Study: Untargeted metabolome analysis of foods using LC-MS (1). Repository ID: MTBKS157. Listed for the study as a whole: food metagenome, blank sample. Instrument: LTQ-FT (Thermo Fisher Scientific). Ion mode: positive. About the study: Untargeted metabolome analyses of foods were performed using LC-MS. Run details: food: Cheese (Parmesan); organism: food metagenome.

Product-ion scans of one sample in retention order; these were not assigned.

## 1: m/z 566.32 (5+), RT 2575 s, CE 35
m/e | Height
:-: | :-:
376.64 | 16
426.04 | 13
495.62 | 23
529.60 | 15
606.45 | 22
641.07 | 24
642.97 | 25
644.03 | 24
660.34 | 100
661.08 | 39
673.88 | 15
687.25 | 22
693.49 | 42
729.87 | 15
732.04 | 13
909.19 | 14
1897.70 | 25
1935.14 | 11
1939.41 | 15
1971.79 | 11
1990.60 | 16
1998.85 | 16

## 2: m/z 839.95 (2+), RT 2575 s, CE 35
m/e | Height
:-: | :-:
244.15 | 12
530.62 | 10
620.37 | 7
644.12 | 10
652.65 | 94
653.59 | 8
718.72 | 7
733.92 | 28
734.74 | 53
767.31 | 8
815.34 | 21
984.65 | 19
1059.52 | 27
1060.61 | 25
1061.68 | 7
1223.71 | 7
1224.80 | 6
1303.74 | 16
1304.69 | 12
1435.74 | 100
1436.78 | 81
1437.77 | 26

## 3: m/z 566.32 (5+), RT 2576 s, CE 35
m/e | Height
:-: | :-:
376.50 | 26
425.88 | 13
495.56 | 21
529.51 | 19
596.94 | 16
606.36 | 35
641.34 | 21
642.65 | 16
643.57 | 15
654.60 | 16
660.14 | 58
660.77 | 100
673.68 | 16
687.06 | 15
693.41 | 65
731.78 | 33
774.59 | 12
775.28 | 11
908.79 | 24
1861.75 | 14
1952.33 | 14
1973.58 | 11

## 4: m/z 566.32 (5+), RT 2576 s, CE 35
m/e | Height
:-: | :-:
426.10 | 7
495.56 | 16
529.45 | 11
606.15 | 15
641.48 | 8
642.95 | 19
643.94 | 15
654.53 | 6
660.60 | 100
673.91 | 9
687.12 | 13
693.41 | 24
694.29 | 8
729.86 | 8
731.93 | 15
774.69 | 8
908.57 | 7
909.30 | 11
1917.89 | 6
1926.01 | 12
1967.37 | 6
1986.35 | 6

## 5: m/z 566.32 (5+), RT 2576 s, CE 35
m/e | Height
:-: | :-:
376.55 | 12
425.80 | 13
495.67 | 20
529.51 | 17
606.42 | 20
641.15 | 17
642.58 | 16
643.53 | 18
660.44 | 100
661.30 | 9
673.76 | 12
686.92 | 15
693.33 | 39
730.05 | 9
731.83 | 16
908.85 | 18
1935.58 | 41
1937.63 | 9
1970.06 | 59
1980.08 | 11
1987.11 | 11
1988.94 | 12

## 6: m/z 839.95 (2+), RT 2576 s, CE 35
m/e | Height
:-: | :-:
244.16 | 8
530.52 | 6
620.24 | 8
644.08 | 6
652.45 | 46
653.13 | 47
734.17 | 57
734.98 | 12
767.22 | 17
815.42 | 27
817.48 | 5
984.91 | 21
1018.87 | 5
1059.58 | 31
1060.62 | 23
1061.57 | 6
1223.64 | 6
1303.74 | 21
1304.81 | 17
1435.78 | 100
1436.84 | 78
1437.76 | 31

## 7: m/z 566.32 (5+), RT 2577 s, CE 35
m/e | Height
:-: | :-:
377.16 | 12
495.48 | 9
529.50 | 13
606.47 | 22
641.66 | 7
642.88 | 16
643.93 | 11
660.61 | 100
673.92 | 9
686.89 | 9
687.63 | 7
693.38 | 29
694.18 | 14
731.86 | 22
908.86 | 13
909.80 | 7
965.25 | 8
1901.16 | 7
1980.00 | 8
1985.03 | 10
1995.38 | 21
1999.19 | 14

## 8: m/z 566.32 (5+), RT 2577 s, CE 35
m/e | Height
:-: | :-:
376.44 | 13
495.52 | 18
529.49 | 9
606.28 | 13
641.06 | 10
642.52 | 9
643.32 | 10
644.10 | 11
654.65 | 11
660.51 | 100
686.97 | 9
693.60 | 29
731.68 | 9
732.30 | 9
774.98 | 9
908.76 | 15
1856.74 | 9
1948.58 | 18
1966.34 | 9
1976.78 | 12
1992.05 | 14
1998.98 | 24

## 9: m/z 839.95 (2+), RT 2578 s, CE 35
m/e | Height
:-: | :-:
244.16 | 9
620.37 | 8
644.06 | 7
652.48 | 63
653.12 | 46
695.54 | 7
734.21 | 71
735.06 | 10
767.26 | 12
811.90 | 8
815.46 | 32
984.67 | 22
1059.58 | 36
1060.68 | 33
1061.78 | 10
1223.61 | 7
1303.65 | 18
1304.66 | 18
1305.73 | 7
1435.78 | 100
1436.76 | 82
1437.90 | 31

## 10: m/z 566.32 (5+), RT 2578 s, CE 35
m/e | Height
:-: | :-:
376.52 | 12
426.16 | 8
495.75 | 14
529.52 | 7
606.13 | 9
641.20 | 13
642.55 | 8
643.55 | 15
644.38 | 8
660.52 | 100
661.34 | 8
673.76 | 8
687.24 | 12
693.52 | 36
729.68 | 13
732.03 | 15
908.79 | 8
1901.92 | 11
1969.53 | 12
1984.54 | 9
1987.72 | 8
1988.95 | 16

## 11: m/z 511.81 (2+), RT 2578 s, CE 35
m/e | Height
:-: | :-:
213.08 | 8
405.79 | 100
810.61 | 53

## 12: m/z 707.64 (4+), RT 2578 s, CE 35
m/e | Height
:-: | :-:
638.45 | 3
687.49 | 3
693.60 | 100
751.50 | 18
752.52 | 5
817.65 | 4
851.49 | 3
853.96 | 3
854.67 | 15
860.33 | 11
894.91 | 4
897.97 | 6
908.88 | 5
965.51 | 4
1871.62 | 9
1916.56 | 6
1953.78 | 8
1974.91 | 4
1993.64 | 7
1997.40 | 25
1999.57 | 5

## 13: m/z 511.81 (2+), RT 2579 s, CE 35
m/e | Height
:-: | :-:
213.09 | 6
405.77 | 100
810.62 | 43

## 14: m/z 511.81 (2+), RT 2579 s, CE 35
m/e | Height
:-: | :-:
213.07 | 6
405.95 | 100
810.57 | 38
811.54 | 12

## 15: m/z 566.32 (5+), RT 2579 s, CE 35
m/e | Height
:-: | :-:
376.30 | 12
425.97 | 16
495.64 | 22
529.50 | 11
597.16 | 10
606.27 | 15
607.01 | 10
641.41 | 12
642.52 | 11
643.43 | 19
654.35 | 10
660.34 | 100
661.08 | 40
673.86 | 9
686.95 | 19
693.55 | 41
731.73 | 20
909.36 | 13
1940.85 | 10
1983.53 | 13
1988.09 | 13
1993.07 | 23

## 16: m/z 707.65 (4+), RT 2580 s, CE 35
m/e | Height
:-: | :-:
661.02 | 3
693.53 | 100
737.32 | 4
751.49 | 16
752.55 | 5
817.64 | 4
850.81 | 5
851.74 | 5
854.38 | 14
860.40 | 8
894.76 | 5
909.13 | 3
989.93 | 5
1928.52 | 4
1962.85 | 6
1968.44 | 4
1971.10 | 8
1974.97 | 8
1978.30 | 3
1990.14 | 7
1999.55 | 5

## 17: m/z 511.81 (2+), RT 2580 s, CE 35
m/e | Height
:-: | :-:
213.06 | 6
405.80 | 100
810.55 | 49

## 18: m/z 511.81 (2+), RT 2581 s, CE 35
m/e | Height
:-: | :-:
213.04 | 6
405.95 | 100
810.56 | 36
811.61 | 13

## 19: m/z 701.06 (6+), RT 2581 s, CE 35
m/e | Height
:-: | :-:
498.55 | 33
536.20 | 31
587.25 | 27
617.32 | 34
630.05 | 31
660.70 | 34
685.64 | 56
687.30 | 33
731.60 | 42
781.19 | 62
815.24 | 26
831.91 | 87
865.71 | 72
880.84 | 100
897.82 | 34
903.55 | 68
914.00 | 54
937.59 | 40
1939.46 | 35
1973.15 | 28
1983.83 | 39
1992.48 | 31

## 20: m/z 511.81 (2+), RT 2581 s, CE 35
m/e | Height
:-: | :-:
213.13 | 6
406.03 | 100
406.84 | 5
810.58 | 45
811.54 | 25

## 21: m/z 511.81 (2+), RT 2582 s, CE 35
m/e | Height
:-: | :-:
213.01 | 6
405.91 | 100
810.54 | 38
811.55 | 13

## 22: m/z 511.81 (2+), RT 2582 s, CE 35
m/e | Height
:-: | :-:
213.03 | 7
406.07 | 100
406.95 | 6
810.59 | 38
811.56 | 26

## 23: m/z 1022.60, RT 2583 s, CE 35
m/e | Height
:-: | :-:
360.09 | 13
459.24 | 10
474.40 | 13
499.36 | 35
516.29 | 32
634.42 | 13
662.43 | 17
663.37 | 10
711.30 | 8
728.49 | 96
775.54 | 10
776.49 | 9
793.64 | 41
810.60 | 58
846.50 | 12
863.67 | 27
874.59 | 15
891.61 | 46
909.14 | 19
909.76 | 100
1004.77 | 16
1005.64 | 13

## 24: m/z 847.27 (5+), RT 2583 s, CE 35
m/e | Height
:-: | :-:
1861.64 | 4
1864.41 | 10
1886.08 | 9
1893.66 | 4
1901.26 | 3
1908.46 | 3
1927.96 | 5
1948.36 | 5
1950.73 | 5
1959.27 | 7
1960.28 | 7
1970.39 | 16
1972.61 | 10
1976.16 | 6
1979.36 | 100
1981.58 | 4
1982.87 | 9
1987.02 | 3
1993.68 | 6
1995.42 | 7
1996.67 | 71
1998.67 | 9

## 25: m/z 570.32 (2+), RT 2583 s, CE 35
m/e | Height
:-: | :-:
213.05 | 7
331.15 | 16
376.18 | 15
382.77 | 4
464.37 | 81
520.36 | 13
620.29 | 11
764.47 | 100
765.51 | 10
927.59 | 30
928.69 | 5

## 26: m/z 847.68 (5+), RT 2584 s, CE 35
m/e | Height
:-: | :-:
955.04 | 7
1883.14 | 100
1893.19 | 39
1905.80 | 6
1914.73 | 27
1943.25 | 11
1946.14 | 9
1948.08 | 10
1949.69 | 26
1958.82 | 8
1966.52 | 7
1970.04 | 13
1974.08 | 15
1976.66 | 8
1979.95 | 9
1987.25 | 8
1990.38 | 18
1991.21 | 20
1992.25 | 21
1993.84 | 7
1995.35 | 20
1998.35 | 7

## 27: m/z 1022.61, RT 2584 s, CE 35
m/e | Height
:-: | :-:
360.30 | 8
434.46 | 6
474.29 | 10
499.50 | 15
516.37 | 25
634.50 | 14
662.38 | 16
663.39 | 9
680.18 | 7
700.48 | 10
728.55 | 67
761.50 | 7
793.53 | 41
810.54 | 50
846.67 | 8
863.55 | 30
874.16 | 6
874.77 | 7
891.48 | 31
909.58 | 100
1004.58 | 12
1005.80 | 13

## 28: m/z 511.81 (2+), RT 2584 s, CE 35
m/e | Height
:-: | :-:
213.04 | 6
406.02 | 100
407.06 | 4
810.55 | 40
811.56 | 26

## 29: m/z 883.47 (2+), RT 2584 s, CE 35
m/e | Height
:-: | :-:
300.18 | 3
463.29 | 5
530.39 | 4
652.58 | 31
707.39 | 12
734.16 | 38
762.19 | 6
783.64 | 8
810.87 | 8
863.85 | 3
963.36 | 3
1059.61 | 28
1060.72 | 12
1223.72 | 4
1224.93 | 3
1286.86 | 5
1303.67 | 37
1304.78 | 24
1466.80 | 4
1522.78 | 100
1523.81 | 60

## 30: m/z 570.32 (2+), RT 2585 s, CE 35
m/e | Height
:-: | :-:
213.13 | 7
331.18 | 18
376.24 | 16
464.37 | 82
520.38 | 14
620.29 | 10
764.50 | 100
765.59 | 9
927.56 | 29
928.60 | 5

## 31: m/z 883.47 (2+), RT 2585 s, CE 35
m/e | Height
:-: | :-:
652.58 | 26
689.57 | 3
707.71 | 14
734.15 | 46
753.05 | 3
783.71 | 7
801.82 | 5
810.40 | 5
811.06 | 5
861.28 | 4
1059.64 | 24
1060.64 | 15
1223.63 | 6
1303.70 | 32
1304.81 | 17
1466.75 | 4
1522.81 | 100
1523.85 | 58

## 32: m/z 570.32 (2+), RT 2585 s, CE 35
m/e | Height
:-: | :-:
213.01 | 8
331.19 | 16
332.17 | 3
376.17 | 17
464.49 | 100
520.40 | 10
620.39 | 8
764.46 | 91
765.49 | 29
927.52 | 24
928.61 | 10

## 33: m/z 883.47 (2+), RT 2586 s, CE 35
m/e | Height
:-: | :-:
652.40 | 26
689.34 | 4
707.40 | 8
733.96 | 32
734.65 | 3
761.96 | 6
783.33 | 5
801.59 | 4
810.53 | 9
903.21 | 3
1059.65 | 26
1060.68 | 12
1071.58 | 5
1223.79 | 3
1303.73 | 41
1466.80 | 3
1504.91 | 6
1522.81 | 100
1523.77 | 3

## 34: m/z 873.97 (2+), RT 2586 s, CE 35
m/e | Height
:-: | :-:
351.21 | 27
379.12 | 54
450.30 | 26
478.20 | 87
591.30 | 27
626.62 | 21
627.50 | 31
644.48 | 53
645.50 | 13
759.41 | 15
808.05 | 18
808.78 | 13
865.61 | 57
1025.67 | 39
1042.64 | 100
1043.59 | 33
1139.69 | 39
1156.74 | 56
1157.81 | 15
1252.70 | 22
1253.76 | 15
1269.69 | 43

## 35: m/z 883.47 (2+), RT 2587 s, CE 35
m/e | Height
:-: | :-:
652.43 | 20
707.44 | 8
733.93 | 30
752.69 | 3
783.59 | 6
810.49 | 7
822.91 | 4
1059.56 | 28
1060.71 | 3
1223.64 | 7
1303.63 | 41
1466.72 | 5
1522.75 | 100
1523.80 | 7

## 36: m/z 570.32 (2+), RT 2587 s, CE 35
m/e | Height
:-: | :-:
213.03 | 7
331.18 | 14
376.25 | 16
454.33 | 3
464.34 | 78
520.44 | 15
620.42 | 10
764.41 | 100
765.43 | 10
927.51 | 27
928.68 | 5

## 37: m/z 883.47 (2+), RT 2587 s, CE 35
m/e | Height
:-: | :-:
463.26 | 5
652.59 | 26
689.35 | 4
695.48 | 4
707.35 | 10
734.16 | 42
762.04 | 5
783.67 | 6
801.78 | 6
810.53 | 7
811.18 | 4
1042.12 | 3
1059.57 | 23
1060.68 | 16
1206.67 | 3
1223.68 | 4
1303.68 | 33
1304.70 | 22
1466.76 | 3
1505.58 | 4
1522.80 | 100
1523.83 | 64

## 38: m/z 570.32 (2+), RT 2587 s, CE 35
m/e | Height
:-: | :-:
213.01 | 9
331.19 | 17
376.15 | 17
377.11 | 3
382.91 | 4
464.54 | 98
520.44 | 13
521.38 | 3
613.63 | 3
620.42 | 6
764.49 | 100
765.47 | 31
927.50 | 26
928.59 | 8

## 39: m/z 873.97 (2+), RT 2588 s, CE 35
m/e | Height
:-: | :-:
351.18 | 40
379.16 | 37
450.32 | 20
478.28 | 71
591.26 | 24
626.40 | 12
627.34 | 40
635.45 | 16
644.49 | 57
684.93 | 16
808.17 | 38
816.95 | 19
865.38 | 30
866.27 | 14
1025.63 | 37
1042.61 | 100
1043.62 | 25
1139.68 | 30
1156.64 | 57
1157.76 | 13
1252.78 | 27
1269.73 | 34

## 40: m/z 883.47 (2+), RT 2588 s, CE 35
m/e | Height
:-: | :-:
652.42 | 22
707.37 | 8
733.97 | 21
783.49 | 6
810.47 | 8
865.78 | 4
1059.59 | 26
1060.71 | 6
1223.78 | 4
1303.70 | 37
1466.72 | 5
1504.82 | 4
1522.82 | 100

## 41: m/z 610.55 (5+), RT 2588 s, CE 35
m/e | Height
:-: | :-:
568.09 | 39
709.82 | 100
710.62 | 4
1946.75 | 6
1955.65 | 5

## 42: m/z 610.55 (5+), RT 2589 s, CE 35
m/e | Height
:-: | :-:
568.14 | 36
709.92 | 100
1972.88 | 4
1988.09 | 3
1994.58 | 18

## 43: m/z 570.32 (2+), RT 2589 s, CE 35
m/e | Height
:-: | :-:
213.07 | 8
331.19 | 16
376.13 | 17
382.96 | 3
464.31 | 77
464.95 | 30
520.34 | 12
550.10 | 11
582.96 | 5
613.65 | 9
620.33 | 9
724.74 | 3
749.25 | 4
764.46 | 100
765.43 | 29
766.80 | 3
927.52 | 23
928.57 | 7

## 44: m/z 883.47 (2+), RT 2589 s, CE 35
m/e | Height
:-: | :-:
463.16 | 4
652.51 | 29
653.41 | 12
707.38 | 11
734.20 | 41
734.97 | 9
783.70 | 12
802.11 | 8
810.68 | 13
1059.55 | 32
1060.62 | 24
1061.61 | 9
1223.69 | 5
1224.75 | 5
1303.67 | 41
1304.76 | 31
1305.90 | 7
1466.74 | 5
1505.81 | 6
1522.76 | 100
1523.83 | 85
1524.78 | 29

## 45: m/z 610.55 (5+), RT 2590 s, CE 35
m/e | Height
:-: | :-:
568.03 | 42
709.87 | 100
1956.70 | 8
1991.32 | 15

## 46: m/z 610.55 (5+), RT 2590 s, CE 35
m/e | Height
:-: | :-:
568.10 | 36
709.87 | 100
1977.60 | 3
1992.66 | 5
1999.71 | 8

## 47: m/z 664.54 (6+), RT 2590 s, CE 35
m/e | Height
:-: | :-:
460.99 | 32
599.40 | 47
613.61 | 97
633.06 | 12
650.78 | 29
676.42 | 11
687.45 | 30
717.11 | 19
724.18 | 54
748.96 | 100
766.84 | 68
867.29 | 19
916.41 | 33
920.51 | 36
921.49 | 16
965.58 | 37
998.34 | 16
1021.88 | 11
1957.24 | 11
1964.50 | 28
1986.68 | 25
1990.72 | 23

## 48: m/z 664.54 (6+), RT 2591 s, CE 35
m/e | Height
:-: | :-:
460.99 | 31
579.57 | 22
599.42 | 63
613.60 | 100
650.79 | 28
687.49 | 31
717.19 | 18
724.20 | 50
748.81 | 57
749.45 | 26
766.81 | 62
867.24 | 14
916.33 | 40
920.58 | 38
921.61 | 13
965.24 | 37
965.84 | 16
998.34 | 15
1022.00 | 13
1965.75 | 23
1979.39 | 20
1987.34 | 95

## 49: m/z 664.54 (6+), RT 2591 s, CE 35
m/e | Height
:-: | :-:
460.99 | 25
496.49 | 11
599.31 | 45
613.63 | 100
650.62 | 28
676.40 | 13
687.35 | 17
717.13 | 19
724.10 | 44
748.95 | 82
766.78 | 70
867.26 | 19
916.30 | 36
920.52 | 40
921.55 | 14
965.29 | 53
998.40 | 12
1901.17 | 16
1945.76 | 29
1956.38 | 12
1966.01 | 14
1992.66 | 21

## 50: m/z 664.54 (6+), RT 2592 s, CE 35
m/e | Height
:-: | :-:
461.07 | 25
579.55 | 13
599.36 | 37
613.63 | 88
650.63 | 25
676.44 | 12
687.53 | 27
717.24 | 21
724.13 | 39
749.04 | 100
766.78 | 65
867.32 | 15
916.16 | 31
916.82 | 15
920.56 | 33
921.52 | 13
965.29 | 56
998.40 | 11
1876.68 | 22
1945.35 | 49
1969.28 | 13
1994.76 | 15

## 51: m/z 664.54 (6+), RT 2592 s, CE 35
m/e | Height
:-: | :-:
460.84 | 28
579.42 | 14
599.35 | 42
613.55 | 100
650.66 | 23
676.49 | 17
687.41 | 27
717.19 | 22
724.08 | 50
748.94 | 100
766.67 | 72
867.15 | 25
916.27 | 47
920.52 | 50
965.26 | 58
998.27 | 16
1022.04 | 20
1970.29 | 17
1974.69 | 14
1976.53 | 22
1977.48 | 64
1979.49 | 16

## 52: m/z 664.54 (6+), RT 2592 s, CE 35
m/e | Height
:-: | :-:
460.96 | 26
579.49 | 14
599.43 | 40
613.63 | 100
650.64 | 26
676.43 | 15
687.62 | 28
717.25 | 18
724.24 | 39
749.05 | 72
766.83 | 73
867.34 | 15
916.29 | 43
920.58 | 41
921.62 | 14
965.15 | 28
965.84 | 21
998.20 | 15
1022.09 | 8
1960.58 | 8
1989.23 | 10
1996.20 | 14

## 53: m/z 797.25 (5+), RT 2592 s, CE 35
m/e | Height
:-: | :-:
460.93 | 9
650.62 | 12
676.36 | 6
687.35 | 8
717.21 | 9
724.08 | 26
748.87 | 86
766.70 | 100
867.58 | 7
916.23 | 25
920.53 | 52
921.61 | 13
965.26 | 49
998.28 | 41
1021.88 | 57
1914.22 | 11
1939.38 | 6
1942.26 | 13
1953.58 | 13
1970.48 | 10
1985.46 | 9
1992.90 | 8

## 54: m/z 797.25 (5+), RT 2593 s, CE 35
m/e | Height
:-: | :-:
650.62 | 17
717.14 | 21
724.11 | 26
748.79 | 91
766.65 | 100
866.86 | 14
916.13 | 40
920.48 | 52
965.17 | 52
998.12 | 58
1021.93 | 87
1935.32 | 38
1964.05 | 44
1971.94 | 20
1973.54 | 24
1977.95 | 21
1981.35 | 15
1983.58 | 18
1985.72 | 23
1988.57 | 18
1991.51 | 18
1996.20 | 36

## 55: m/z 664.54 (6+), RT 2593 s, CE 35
m/e | Height
:-: | :-:
460.87 | 29
579.43 | 17
599.35 | 48
613.64 | 100
650.78 | 26
676.57 | 12
687.42 | 27
717.19 | 13
724.18 | 46
748.99 | 99
766.68 | 81
867.15 | 14
916.28 | 42
920.55 | 40
921.66 | 16
965.37 | 59
998.40 | 17
1946.33 | 13
1975.16 | 28
1992.90 | 13
1994.33 | 15
1999.18 | 12

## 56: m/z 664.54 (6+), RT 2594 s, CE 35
m/e | Height
:-: | :-:
460.94 | 27
496.38 | 9
579.58 | 18
599.38 | 38
613.58 | 100
650.65 | 38
676.43 | 14
687.42 | 45
717.25 | 20
724.08 | 41
748.91 | 83
766.71 | 72
867.27 | 19
916.39 | 36
920.57 | 52
921.56 | 18
965.30 | 67
998.24 | 13
1021.95 | 10
1925.50 | 9
1988.12 | 12
1996.91 | 11

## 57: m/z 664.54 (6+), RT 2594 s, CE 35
m/e | Height
:-: | :-:
461.00 | 35
579.55 | 20
599.44 | 55
613.59 | 82
650.72 | 21
687.45 | 22
717.23 | 21
724.23 | 31
749.08 | 98
766.88 | 72
916.03 | 13
916.74 | 20
920.49 | 36
921.64 | 15
965.21 | 26
998.36 | 17
1955.37 | 34
1957.27 | 16
1973.01 | 12
1978.00 | 15
1984.72 | 100
1990.47 | 17

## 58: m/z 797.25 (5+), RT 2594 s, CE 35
m/e | Height
:-: | :-:
461.00 | 11
650.63 | 9
687.33 | 10
717.19 | 16
724.23 | 28
748.88 | 80
766.72 | 100
867.08 | 12
916.31 | 28
920.56 | 44
921.58 | 14
965.19 | 40
991.55 | 8
992.57 | 5
998.24 | 42
1022.01 | 59
1090.63 | 5
1934.87 | 10
1963.96 | 9
1969.06 | 18
1987.90 | 6
1989.83 | 7

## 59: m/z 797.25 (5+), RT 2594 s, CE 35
m/e | Height
:-: | :-:
460.93 | 11
650.61 | 14
687.42 | 14
717.21 | 12
724.25 | 33
748.99 | 78
766.76 | 100
768.00 | 6
867.33 | 13
916.32 | 26
920.50 | 41
921.56 | 16
965.25 | 44
991.73 | 8
998.34 | 36
1022.14 | 71
1972.40 | 7
1976.96 | 7
1979.60 | 37
1982.64 | 7
1986.94 | 6
1994.40 | 10

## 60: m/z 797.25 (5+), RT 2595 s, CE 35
m/e | Height
:-: | :-:
460.85 | 11
496.55 | 11
650.68 | 12
676.53 | 7
687.40 | 14
717.23 | 14
724.31 | 27
748.94 | 80
766.68 | 100
867.28 | 13
916.25 | 28
920.48 | 46
921.66 | 10
965.15 | 47
965.80 | 7
991.51 | 9
998.34 | 49
1022.00 | 69
1965.18 | 9
1971.22 | 7
1993.79 | 11
1997.22 | 8
